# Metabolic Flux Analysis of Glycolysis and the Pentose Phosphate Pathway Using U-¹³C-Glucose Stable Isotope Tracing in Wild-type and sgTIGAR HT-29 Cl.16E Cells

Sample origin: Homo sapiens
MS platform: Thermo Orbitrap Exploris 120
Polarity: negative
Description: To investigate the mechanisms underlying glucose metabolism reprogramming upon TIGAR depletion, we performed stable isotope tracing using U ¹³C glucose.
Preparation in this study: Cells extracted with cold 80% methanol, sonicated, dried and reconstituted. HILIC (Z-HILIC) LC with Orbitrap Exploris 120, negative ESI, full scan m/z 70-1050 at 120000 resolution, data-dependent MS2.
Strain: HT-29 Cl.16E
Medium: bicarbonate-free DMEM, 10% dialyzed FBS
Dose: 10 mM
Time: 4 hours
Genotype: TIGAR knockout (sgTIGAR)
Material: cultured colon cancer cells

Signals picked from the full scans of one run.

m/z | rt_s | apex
731.2936 | 23 | 2.4e5
802.5973 | 23 | 1.8e6
299.2016 | 23 | 1.4e6
772.5291 | 23 | 1.4e6
774.5412 | 23 | 1.3e6
91.0301 | 23 | 1.2e6
200.0120 | 23 | 1.2e6
820.5946 | 23 | 1.1e6
184.9843 | 23 | 9.0e5
158.0611 | 23 | 9.0e5
653.2654 | 23 | 8.1e5
679.2806 | 23 | 7.0e5
306.2520 | 23 | 6.4e5
851.5998 | 23 | 6.2e5
830.6276 | 23 | 5.5e5
1012.7949 | 23 | 5.4e5
267.2733 | 23 | 5.2e5
793.5354 | 23 | 5.0e5
828.6139 | 23 | 5.0e5
655.2623 | 23 | 4.5e5
606.9094 | 23 | 4.4e5
760.5291 | 23 | 4.3e5
819.5513 | 23 | 4.1e5
263.2598 | 23 | 3.9e5
663.3880 | 23 | 3.5e5
90.8427 | 23 | 2.9e5
90.9551 | 23 | 2.8e5
762.5077 | 24 | 1.7e6
814.5607 | 24 | 1.3e6
838.5604 | 24 | 1.2e6
830.5918 | 24 | 1.1e6
804.6117 | 24 | 1.1e6
277.1445 | 24 | 6.8e5
371.2818 | 24 | 6.3e5
754.2952 | 24 | 6.2e5
445.1867 | 24 | 5.6e5
829.6180 | 24 | 5.3e5
800.5828 | 24 | 4.8e5
321.2200 | 24 | 1.3e6
283.2559 | 24 | 8.8e5
865.5787 | 24 | 7.8e5
152.0353 | 24 | 6.2e5
827.5932 | 24 | 5.6e5
892.6070 | 24 | 4.9e5
322.2234 | 24 | 4.7e5
698.5130 | 24 | 3.0e5
749.5531 | 24 | 2.9e5
764.5231 | 24 | 1.8e6
298.1564 | 24 | 8.2e5
774.5665 | 24 | 7.9e5
87.8406 | 24 | 6.2e5
390.3226 | 24 | 4.3e5
760.4928 | 24 | 3.8e5
298.1296 | 24 | 3.8e5
79.0302 | 24 | 3.8e5
390.2684 | 24 | 3.6e5
832.6346 | 24 | 3.5e5
283.1105 | 24 | 3.1e5
734.4780 | 24 | 2.9e5
388.2528 | 24 | 2.7e5
793.5702 | 25 | 1.6e6
299.2592 | 25 | 1.4e6
804.5768 | 25 | 1.3e6
365.1394 | 25 | 1.3e6
776.5440 | 25 | 1.1e6
766.5395 | 25 | 1.0e6
742.5393 | 25 | 9.8e5
763.5111 | 25 | 8.8e5
422.3275 | 25 | 8.4e5
295.2280 | 25 | 7.4e5
277.2173 | 25 | 7.2e5
815.5638 | 25 | 6.7e5
309.2047 | 25 | 5.8e5
740.5238 | 25 | 5.7e5
239.2016 | 25 | 5.5e5
238.0720 | 25 | 5.1e5
826.5961 | 25 | 4.6e5
149.0608 | 25 | 4.1e5
737.4958 | 25 | 3.9e5
756.2940 | 25 | 3.8e5
339.1812 | 25 | 3.2e5
239.2419 | 25 | 2.8e5
237.2352 | 25 | 2.7e5
807.6180 | 25 | 2.5e5
285.2435 | 25 | 2.3e5
641.0905 | 25 | 1.9e5
225.1860 | 25 | 1.7e6
217.9765 | 25 | 6.8e5
771.5295 | 25 | 4.6e5
872.5630 | 25 | 4.4e5
786.5292 | 25 | 3.2e5
739.5110 | 25 | 3.0e5
672.4976 | 25 | 6.2e5
534.2836 | 25 | 4.1e5
556.2682 | 25 | 3.5e5
150.0019 | 25 | 2.9e5
806.6157 | 25 | 2.7e5
323.2205 | 25 | 2.5e5
212.0751 | 25 | 1.9e5
714.5079 | 25 | 1.7e6
